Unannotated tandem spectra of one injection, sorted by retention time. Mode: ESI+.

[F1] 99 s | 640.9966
<mass_to_charge>641.002 624.011 622.070 602.025 582.809 542.825 517.993 510.898 498.003 444.856 439.513 437.814 365.133 337.105 273.003 269.093</mass_to_charge>
<int>100.00 14.84 16.41 28.91 25.00 13.28 14.06 12.50 13.28 17.97 16.41 16.41 12.50 14.06 17.19 23.44</int>

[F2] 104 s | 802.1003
<mass_to_charge>785.962 740.117 709.809 682.904 673.022 657.449 650.788 649.871 643.993 624.970 623.063 622.023 621.972 618.835 612.975 610.207 600.726 584.615 490.050 462.825 348.888 337.122 184.100 183.097 182.093 181.082</mass_to_charge>
<int>3.92 4.66 4.41 4.41 7.60 3.92 4.41 5.15 10.05 4.66 4.66 10.78 3.92 4.17 4.41 5.64 3.92 6.37 4.66 4.41 4.66 8.09 4.41 34.06 7.11 100.00</int>

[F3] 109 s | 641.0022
<mass_to_charge>622.023 609.020 602.036 599.074 592.948 564.767 544.834 524.778 518.820 489.828 487.557 473.442 466.112 410.058 402.802 391.099 383.103 365.132 347.431 337.100 334.093 292.128</mass_to_charge>
<int>46.51 41.85 100.00 46.51 46.51 41.85 46.51 48.83 41.85 55.80 88.34 46.51 60.44 55.80 41.85 79.07 58.15 55.80 55.80 44.17 39.54 53.49</int>

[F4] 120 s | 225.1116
<mass_to_charge>225.109 209.938 209.146 208.990 207.987 207.068 206.154 201.112 200.970 197.146 193.097 186.002 184.970 163.939 105.030</mass_to_charge>
<int>100.00 5.39 4.58 8.09 7.01 6.74 11.86 6.74 6.20 5.66 6.47 4.58 5.93 8.36 15.37</int>

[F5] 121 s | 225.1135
<mass_to_charge>225.112 215.144 207.148 207.079 201.992 191.060 184.966 182.887 157.109 156.074 151.973 145.011 130.062 97.070</mass_to_charge>
<int>100.00 6.08 5.52 8.01 6.35 4.42 11.88 4.70 10.50 5.25 8.84 6.08 4.70 10.22</int>

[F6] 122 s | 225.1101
<mass_to_charge>225.111 211.116 207.118 184.969 184.012 181.051 177.959 167.072 166.127 155.975 136.075 122.974 105.035</mass_to_charge>
<int>100.00 8.95 5.43 15.33 8.31 5.43 9.27 7.99 11.18 6.71 5.11 7.03 20.76</int>

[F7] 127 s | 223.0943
<mass_to_charge>223.096 207.780 166.141 160.984 159.969 158.142 149.060 134.057 117.061</mass_to_charge>
<int>100.00 6.43 3.53 6.02 4.98 3.94 5.40 3.74 7.47</int>

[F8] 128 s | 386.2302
<mass_to_charge>386.231 384.324 377.677 369.158 366.993 366.165 350.175 341.980 336.919 330.872 328.089 327.100 326.657 323.222 321.122 299.045 292.121 276.022 272.097 260.106 251.112 229.156 229.125 223.045 211.146 207.125 186.063 175.131 159.062 155.987 133.089 128.071 116.070 115.038 112.046</mass_to_charge>
<int>100.00 4.76 6.57 5.67 5.67 5.67 4.08 6.12 4.31 10.66 3.85 4.99 8.16 9.07 7.26 4.99 3.85 4.53 6.57 4.08 3.63 5.90 4.08 6.35 4.08 7.71 6.12 7.03 9.52 5.22 4.76 5.44 4.53 6.35 4.53</int>

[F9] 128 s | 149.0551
<mass_to_charge>149.059 105.033 97.003</mass_to_charge>
<int>100.00 13.49 10.27</int>

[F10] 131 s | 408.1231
<mass_to_charge>408.127 406.220 406.121 373.082 364.138 357.105 355.956 347.110 338.186 336.983 329.095 327.005 313.116 311.781 311.049 299.054 298.052 297.057 279.045 269.061 263.130 253.096 241.064 221.908 217.040 216.008 214.066 213.071 212.165 208.049 206.088 196.061 167.084 152.076 140.109 117.054</mass_to_charge>
<int>5.96 7.59 6.23 6.77 16.26 10.03 5.69 42.55 7.32 6.77 5.69 9.75 14.09 8.13 6.23 5.96 17.35 100.00 31.71 6.51 5.96 5.69 5.96 6.77 7.32 7.59 15.44 58.25 5.96 8.94 8.94 8.13 6.51 10.03 5.96 10.03</int>

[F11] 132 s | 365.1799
<mass_to_charge>365.175 363.250 363.202 349.200 348.180 347.165 347.097 346.655 328.097 328.043 320.095 319.132 317.033 315.019 308.161 308.122 271.090 266.947 252.109 241.089 227.071 199.065 187.144 183.114 174.119 136.076 129.076 128.107 123.046 116.065</mass_to_charge>
<int>100.00 5.36 5.36 6.43 7.51 28.43 5.90 6.17 8.85 4.83 5.90 5.09 5.90 8.31 7.78 7.24 8.31 5.09 5.63 8.58 8.04 5.09 6.17 6.43 10.19 4.83 4.56 7.78 8.31 4.83</int>

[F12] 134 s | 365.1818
<mass_to_charge>365.184 363.204 362.694 347.173 329.141 329.039 325.384 306.869 297.136 297.081 295.140 271.144 269.169 269.081 265.090 261.886 249.128 241.084 237.202 234.129 231.109 214.981 204.124 202.110 197.126 186.052 185.125 170.010 139.998</mass_to_charge>
<int>100.00 17.43 25.69 88.09 20.19 23.86 18.35 23.86 20.19 26.62 28.45 21.11 22.94 14.68 14.68 20.19 22.02 36.69 29.36 17.43 17.43 22.94 14.68 22.02 24.77 19.28 16.51 19.28 14.68</int>

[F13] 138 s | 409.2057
<mass_to_charge>409.204 407.231 407.195 407.155 392.195 392.130 391.190 381.015 380.155 368.111 348.153 347.324 346.111 338.977 330.105 318.215 309.006 282.151 278.113 267.050 261.005 258.109 251.093 250.112 239.087 235.084 234.086 233.098 206.027 182.085 156.076 149.071 144.122 92.051 86.093 84.017</mass_to_charge>
<int>100.00 6.86 7.35 6.37 6.13 7.35 8.58 6.13 7.84 5.88 5.88 8.33 6.62 8.33 5.64 6.13 5.39 7.35 14.22 6.37 9.56 6.37 9.07 12.50 6.62 7.60 7.60 6.86 6.13 5.64 7.60 6.37 5.39 5.64 5.39 5.39</int>

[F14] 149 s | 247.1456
<mass_to_charge>247.146 239.141 238.093 231.128 231.098 229.200 228.973 228.130 217.095 213.229 212.134 210.100 203.053 201.000 192.114 191.082 189.093 174.986 173.124 161.048 156.121 155.115 146.037 129.136 120.053 119.052 112.115 100.073 84.076</mass_to_charge>
<int>100.00 38.89 9.83 10.25 7.69 34.18 14.10 8.12 11.96 12.39 7.69 54.30 11.11 11.96 8.12 9.40 11.54 10.68 13.67 8.12 20.08 20.94 16.66 58.11 21.79 8.97 19.65 9.40 7.69</int>

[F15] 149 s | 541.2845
<mass_to_charge>541.286 539.289 539.193 524.294 523.267 521.180 509.250 501.786 499.678 498.245 497.219 473.564 448.117 439.168 414.197 401.270 386.138 386.057 345.115 343.097 338.111 337.110 334.043 309.067 279.119 263.094 258.139 246.139 244.086 226.120 225.121 203.104 160.079 151.040 141.053 137.080</mass_to_charge>
<int>100.00 10.22 18.20 5.98 6.73 8.48 7.48 7.98 5.98 6.48 12.22 11.72 6.48 7.98 6.73 6.48 6.23 6.48 6.98 8.48 10.72 32.91 9.97 9.97 6.23 5.98 6.48 5.98 5.73 6.73 6.73 5.73 6.98 7.48 6.23 6.98</int>

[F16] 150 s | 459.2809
<mass_to_charge>459.281 457.204 443.201 441.471 415.263 400.171 398.461 389.114 373.865 367.178 328.184 309.196 307.118 284.186 283.197 283.174 281.102 276.113 270.114 245.189 242.016 229.129 221.152 215.139 208.084 187.107 177.113 158.090 134.080 133.085 129.101 127.044 103.032 90.061 89.057 87.039</mass_to_charge>
<int>86.33 12.57 6.98 7.54 7.82 13.96 7.26 9.50 8.94 7.54 8.94 20.39 10.33 6.43 8.66 9.78 7.54 9.22 6.70 12.29 7.54 9.22 10.61 7.26 7.26 6.43 44.70 14.53 7.26 100.00 10.06 8.94 6.43 6.43 33.79 20.12</int>

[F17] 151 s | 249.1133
<mass_to_charge>249.114 232.100 231.051 230.975 219.106 217.088 216.136 215.015 204.079 199.035 197.081 197.018 189.090 188.084 187.077 184.102 175.068 172.994 163.070 162.102 160.990 160.111 159.089 143.104 129.069 128.058 127.982 97.095 95.084 91.051</mass_to_charge>
<int>100.00 3.20 3.58 3.96 3.96 4.33 4.52 5.46 8.29 5.27 4.33 3.20 6.97 5.27 4.14 3.77 3.39 3.20 3.58 3.96 5.08 3.58 4.14 3.96 7.34 4.52 6.78 4.52 3.77 3.01</int>

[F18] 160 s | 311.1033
<mass_to_charge>311.105 309.174 308.973 306.973 304.994 295.164 295.067 293.152 292.099 289.045 285.115 277.181 268.074 267.125 260.053 251.123 251.044 242.078 234.050 219.150 209.119 208.946 203.092 202.061 201.068 191.089 184.000 179.005 173.068 161.045 153.088 150.055 149.059 135.119 135.074 109.063</mass_to_charge>
<int>100.00 13.57 7.08 7.37 6.49 5.31 5.61 6.79 6.20 12.39 5.61 5.31 7.67 7.97 6.20 12.98 6.79 12.98 8.26 5.61 6.49 6.79 6.49 5.90 21.24 8.56 9.74 13.87 8.56 6.20 6.49 5.90 10.62 7.97 6.49 6.20</int>

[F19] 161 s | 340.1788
<mass_to_charge>340.176 338.112 337.084 315.665 315.037 310.046 308.164 301.063 296.200 284.066 283.156 276.090 264.137 240.111 240.082 239.109 238.914 233.117 223.051 208.148 206.058 178.097 173.046 171.104 163.073 140.976 139.038 126.092 105.032</mass_to_charge>
<int>38.96 100.00 3.95 5.57 5.75 3.23 5.57 4.67 3.23 5.03 3.95 3.05 4.13 3.59 6.46 7.00 4.85 4.31 3.77 3.77 5.03 3.95 4.31 3.77 21.90 4.49 4.13 3.95 5.03</int>

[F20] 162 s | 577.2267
<mass_to_charge>577.231 575.262 575.204 574.180 572.988 555.221 516.179 481.157 479.042 468.022 453.183 450.334 419.180 412.030 410.196 365.142 346.144 338.115 337.188 337.111 317.089 293.111 283.146 268.187 267.157 266.111 265.142 265.024 261.113 245.081 242.118 229.095 209.083 187.144 187.113 104.051</mass_to_charge>
<int>100.00 11.59 18.21 10.93 9.27 8.94 9.60 7.62 7.95 8.28 7.62 10.27 7.62 9.94 7.62 22.18 13.24 16.88 7.95 65.23 8.94 10.60 7.62 9.60 80.47 9.27 8.94 7.62 14.23 7.95 7.29 7.62 10.60 7.95 11.92 9.94</int>

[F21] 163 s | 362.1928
<mass_to_charge>362.193 360.681 360.242 360.198 339.096 338.100 333.207 328.222 327.995 317.141 316.118 309.168 307.072 303.113 301.103 301.069 293.087 290.984 287.162 258.086 249.184 232.940 227.105 224.856 219.070 202.069 166.094 164.077 163.074 154.941 145.048 140.109 133.086 95.078 87.041 86.093</mass_to_charge>
<int>100.00 6.34 5.26 4.35 5.44 4.35 4.89 3.81 4.17 4.17 5.44 3.44 4.71 4.35 7.97 4.89 3.99 3.99 4.89 3.99 4.53 3.44 3.99 3.26 5.80 4.35 3.62 3.08 12.68 3.44 3.26 6.52 3.81 3.44 6.52 4.35</int>

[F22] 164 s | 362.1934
<mass_to_charge>362.194 360.187 360.041 349.092 344.121 343.157 320.171 317.208 317.103 317.061 307.179 299.158 299.095 257.089 250.112 244.131 239.988 239.103 232.075 227.167 225.058 221.135 213.021 211.022 201.048 195.071 183.100 181.048 163.077 160.132 105.031 101.070 91.051 86.086</mass_to_charge>
<int>100.00 10.31 11.85 10.31 9.28 11.34 12.89 9.28 10.31 11.85 8.76 10.83 10.83 12.89 15.98 19.07 9.28 9.28 14.43 12.89 14.43 14.43 11.85 11.34 10.31 14.43 11.85 12.89 24.74 17.53 9.28 14.95 12.37 12.37</int>

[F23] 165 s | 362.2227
<mass_to_charge>362.221 343.228 342.208 324.271 323.106 303.091 302.098 299.116 294.690 277.276 277.143 261.028 258.981 257.173 257.042 250.131 250.084 234.104 232.078 229.127 221.139 210.127 209.929 208.062 199.126 167.071 166.080 164.074 163.074 140.094 133.086 130.921 125.087 124.078 89.055 87.041</mass_to_charge>
<int>59.52 21.48 20.67 19.84 21.48 17.36 22.31 20.67 19.84 18.18 19.84 23.14 23.14 25.61 23.14 17.36 33.06 19.84 19.84 23.14 32.23 33.89 17.36 23.14 19.84 17.36 19.01 35.55 100.00 28.93 85.94 23.96 24.79 28.93 95.02 25.61</int>

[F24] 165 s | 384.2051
<mass_to_charge>384.207 368.230 366.073 360.249 350.197 341.059 339.009 337.085 334.947 310.323 299.019 293.239 291.095 273.091 265.078 255.084 249.979 230.140 225.990 225.079 221.046 213.128 211.145 195.187 194.099 159.081 157.089 130.086 105.032 90.029 84.078</mass_to_charge>
<int>100.00 5.21 5.83 4.17 4.38 4.58 4.17 5.83 4.58 5.00 5.62 4.58 5.21 4.38 4.17 4.17 6.04 4.38 9.17 4.79 3.96 5.42 4.38 6.46 4.38 3.96 10.21 4.38 8.33 3.96 5.42</int>

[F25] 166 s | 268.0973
<mass_to_charge>266.139 263.077 259.055 250.054 249.107 225.042 217.044 209.125 203.107 198.125 193.071 191.111 178.954 178.066 164.042 161.047 124.074 105.032 90.946</mass_to_charge>
<int>75.02 78.12 56.26 59.39 50.00 84.38 75.02 84.38 84.38 59.39 84.38 78.12 68.75 65.65 65.65 59.39 56.26 100.00 71.85</int>

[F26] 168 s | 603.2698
<mass_to_charge>592.199 567.796 567.693 564.765 521.620 485.287 475.794 457.155 441.163 433.180 426.164 419.076 416.171 416.120 415.167 415.112 414.234 413.149 371.151 347.150 341.183 340.078 337.107 334.049 293.176 291.121 249.030 247.073 245.071 229.976 227.062 209.043 205.124 177.105 169.009 135.079</mass_to_charge>
<int>4.59 3.78 3.38 3.91 3.64 5.13 3.38 4.32 4.59 3.38 3.24 3.51 41.28 7.15 100.00 3.91 3.51 3.78 3.64 5.53 3.24 3.24 16.74 4.18 3.10 6.61 3.64 3.10 22.67 4.45 9.72 3.51 3.51 3.51 3.64 3.51</int>

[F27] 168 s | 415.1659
<mass_to_charge>415.166 413.207 413.158 413.126 411.969 405.192 397.121 385.117 382.168 370.152 358.137 355.680 352.688 320.704 318.236 314.077 290.157 289.124 268.099 263.079 257.181 245.073 239.122 227.060 224.104 211.162 211.092 209.051 177.106 175.082 165.024 128.104 117.053 89.053 87.040 80.052</mass_to_charge>
<int>100.00 16.00 11.83 7.42 6.26 6.03 6.03 6.49 6.96 6.96 9.52 6.03 7.89 7.65 6.03 6.26 8.12 6.96 8.59 48.73 6.49 35.50 7.89 20.19 8.36 6.26 8.82 13.22 9.05 11.60 7.65 7.42 7.65 16.94 6.26 7.19</int>

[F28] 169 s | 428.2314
<mass_to_charge>428.231 425.720 418.250 418.156 412.201 407.101 407.066 404.210 395.732 385.038 364.193 331.966 323.094 315.169 310.028 308.204 303.123 301.093 300.165 281.098 275.205 270.110 269.049 249.034 243.068 233.084 222.070 221.146 210.113 195.101 185.134 180.087 169.085 144.079 136.076 99.076</mass_to_charge>
<int>100.00 7.59 5.49 4.04 4.68 4.04 3.56 4.52 3.72 3.07 4.20 4.52 4.52 4.20 3.23 3.72 3.23 3.07 3.07 3.07 6.62 4.20 3.39 4.04 3.56 3.72 4.36 3.88 4.20 3.23 3.23 3.23 3.23 3.39 5.33 3.23</int>

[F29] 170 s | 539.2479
<mass_to_charge>539.251 537.252 536.263 536.143 532.680 511.702 505.216 473.115 452.288 426.160 422.144 416.197 416.169 415.177 414.166 401.127 398.717 396.151 379.231 376.069 354.913 338.115 337.108 295.179 265.140 262.788 262.143 257.080 235.073 218.070 217.062 208.085 207.075 180.099 138.088 121.082</mass_to_charge>
<int>20.94 4.86 7.85 4.49 4.30 5.42 5.42 5.23 4.49 4.86 4.30 4.49 6.35 11.96 100.00 4.30 6.73 5.42 4.30 4.30 4.49 6.73 6.54 4.86 4.86 5.61 4.86 6.17 16.82 8.04 15.14 4.86 7.29 33.64 4.30 4.11</int>

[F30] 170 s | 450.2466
<mass_to_charge>450.246 448.384 448.253 447.742 447.238 439.254 437.531 431.209 425.736 376.136 358.087 351.699 350.766 348.103 334.092 316.062 313.089 309.183 308.116 276.167 258.079 254.149 235.135 233.089 182.081 180.106 177.109 172.104 167.093 166.088 151.078 142.118 136.074 133.084 89.056</mass_to_charge>
<int>100.00 1.58 2.05 3.86 2.34 2.98 1.58 2.05 2.57 1.93 1.75 2.40 1.87 1.81 1.40 2.34 1.70 1.40 2.34 1.70 1.46 1.58 1.40 1.64 1.52 1.46 1.64 1.52 1.70 9.88 1.46 1.75 1.87 5.20 6.37</int>

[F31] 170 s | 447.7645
<mass_to_charge>446.251 445.253 444.875 428.257 425.723 393.910 388.167 387.130 384.079 375.131 361.400 343.416 337.109 315.144 285.061 256.097 254.148 245.092 234.140 218.061 214.048 210.112 208.095 193.087 191.050 189.089 177.091 166.086 149.057 133.084 120.078 89.055</mass_to_charge>
<int>45.00 39.99 68.33 36.67 46.68 50.00 39.99 66.66 43.32 58.33 41.67 43.32 43.32 41.67 38.31 46.68 53.32 39.99 48.32 50.00 36.67 48.32 41.67 45.00 45.00 45.00 38.31 45.00 88.31 100.00 58.33 66.66</int>

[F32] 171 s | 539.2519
<mass_to_charge>539.258 531.708 530.284 515.271 496.106 482.117 469.019 458.232 457.124 445.833 428.030 416.175 415.172 414.167 396.331 391.105 371.169 365.143 325.174 320.149 261.109 239.072 236.074 235.067 232.090 217.062 207.077 185.086 181.047 180.102 159.072 124.078</mass_to_charge>
<int>8.78 3.34 4.45 3.34 3.09 4.33 3.59 3.09 3.59 3.83 3.34 9.02 25.95 100.00 3.83 3.21 3.96 4.33 3.34 5.07 3.59 3.09 5.93 12.98 4.33 14.47 4.57 9.15 6.43 41.53 4.94 4.57</int>

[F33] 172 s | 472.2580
<mass_to_charge>472.259 470.751 470.236 469.763 469.259 461.276 456.186 439.248 435.228 431.965 431.112 424.466 412.251 388.196 379.117 361.838 356.953 347.158 317.098 297.148 279.129 273.142 245.196 237.070 230.170 229.162 224.075 188.104 173.049 167.129 166.090 132.103 124.079 120.074 89.056</mass_to_charge>
<int>100.00 3.36 6.21 9.57 8.67 4.01 3.11 6.47 3.75 3.23 3.49 3.88 4.66 4.27 5.56 4.27 4.53 7.50 3.23 8.41 3.36 4.14 5.30 3.49 4.27 5.04 4.01 13.59 3.88 3.62 4.40 3.88 4.01 3.62 7.12</int>

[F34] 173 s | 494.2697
<mass_to_charge>494.271 492.295 491.261 490.964 481.060 480.716 461.261 459.241 452.419 433.184 429.103 415.133 396.332 394.103 389.236 381.118 337.151 337.103 326.160 324.146 321.817 309.105 303.812 221.030 186.065 180.107 177.114 175.091 166.090 151.038 144.079 134.085 133.087 129.055 111.044 89.058</mass_to_charge>
<int>100.00 2.38 8.83 2.46 2.23 2.31 2.54 2.07 2.38 2.23 2.07 2.15 3.02 2.07 3.26 2.54 2.38 4.69 2.07 2.15 2.70 2.62 2.15 2.38 2.70 2.78 4.45 2.38 2.31 6.99 3.10 1.99 5.01 2.23 2.07 2.78</int>

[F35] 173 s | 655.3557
<mass_to_charge>655.356 653.371 652.860 621.505 603.699 587.151 581.616 565.816 535.236 533.207 525.646 520.151 502.042 496.202 482.224 481.258 430.952 412.750 411.103 403.190 401.245 399.691 372.886 360.076 339.109 338.112 337.108 331.195 310.116 303.174 287.106 269.098 259.053 225.151 191.067 133.071</mass_to_charge>
<int>29.15 7.35 6.40 8.29 6.87 6.63 7.11 10.19 8.53 6.40 6.40 6.63 6.40 7.58 9.48 10.19 6.63 8.06 7.35 11.14 9.24 7.35 8.29 7.58 20.14 100.00 96.19 21.57 8.06 6.87 7.35 9.48 6.40 7.11 6.40 7.58</int>

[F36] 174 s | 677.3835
<mass_to_charge>675.316 674.899 674.850 674.354 673.714 665.242 632.206 614.848 612.093 587.169 583.307 571.316 565.819 543.750 535.576 509.110 462.903 447.163 446.025 443.948 439.725 422.109 367.124 366.136 365.134 363.167 361.100 360.235 337.107 335.123 327.147 180.098 163.074 141.089 126.020 89.056</mass_to_charge>
<int>9.75 7.52 15.32 12.54 6.96 11.42 7.24 7.24 6.96 7.24 11.15 12.54 6.96 7.24 8.07 6.68 6.68 6.96 8.36 6.68 7.52 9.47 7.52 24.51 100.00 10.86 6.68 7.24 70.46 9.75 8.07 9.75 7.24 8.36 7.52 7.80</int>

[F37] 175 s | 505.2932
<mass_to_charge>503.274 502.289 459.131 384.149 350.252 314.063 313.058 313.006 311.081 299.146 296.054 295.051 293.128 289.070 285.063 276.164 268.058 267.055 261.222 249.046 243.152 241.041 233.083 221.141 215.022 210.115 197.009 188.104 182.097 166.090 149.053 146.095 144.079 133.085 124.083 89.057</mass_to_charge>
<int>5.02 8.61 25.83 6.17 4.73 12.34 64.55 5.16 13.06 4.16 17.36 100.00 4.73 4.88 28.27 7.75 13.77 27.69 4.88 13.77 4.73 4.16 11.05 7.60 4.88 6.03 10.33 13.34 4.02 13.20 5.45 4.88 10.61 18.08 4.02 4.02</int>

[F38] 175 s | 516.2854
<mass_to_charge>516.284 514.314 514.275 513.776 513.270 502.271 451.235 323.075 309.171 307.154 307.127 305.141 304.000 303.180 303.127 302.992 297.123 284.030 234.082 233.086 232.129 229.154 221.141 210.118 199.126 177.109 166.091 155.098 146.092 144.076 133.085 129.101 104.051 98.062 89.057 80.052</mass_to_charge>
<int>100.00 5.40 2.59 6.06 9.99 2.19 5.22 2.54 3.25 7.31 2.41 2.36 5.57 2.23 3.25 6.96 2.27 3.16 4.73 3.39 2.45 14.62 4.82 3.74 2.27 11.01 3.25 5.08 4.55 2.90 17.92 2.41 2.23 2.72 13.87 4.37</int>

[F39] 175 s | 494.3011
<mass_to_charge>460.139 459.132 319.102 311.081 305.030 304.033 303.031 302.106 301.100 286.073 285.064 285.024 283.086 269.054 268.060 267.053 249.043 233.082 230.069 229.153 215.021 197.012 179.000 89.058</mass_to_charge>
<int>10.78 37.70 3.03 5.49 14.01 8.46 100.00 4.07 21.04 3.42 26.86 10.59 3.49 3.10 5.62 43.26 17.63 3.49 4.00 3.10 3.62 6.59 4.97 5.62</int>

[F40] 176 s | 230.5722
<mass_to_charge>229.023 227.975 225.064 217.063 215.022 207.054 198.019 197.013 181.039 179.001 164.028 163.027 160.989 151.065 150.060 149.059 145.017 106.035 105.031 89.057</mass_to_charge>
<int>3.43 3.43 17.72 3.90 31.35 12.61 4.45 38.69 4.27 30.33 3.43 25.52 29.03 3.62 9.55 24.48 13.64 14.01 100.00 5.10</int>

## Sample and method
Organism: Homo sapiens
MS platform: maXis
Study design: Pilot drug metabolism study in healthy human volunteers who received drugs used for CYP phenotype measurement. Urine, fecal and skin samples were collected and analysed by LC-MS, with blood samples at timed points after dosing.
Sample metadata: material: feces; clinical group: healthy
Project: DrugMetabolism
Tags: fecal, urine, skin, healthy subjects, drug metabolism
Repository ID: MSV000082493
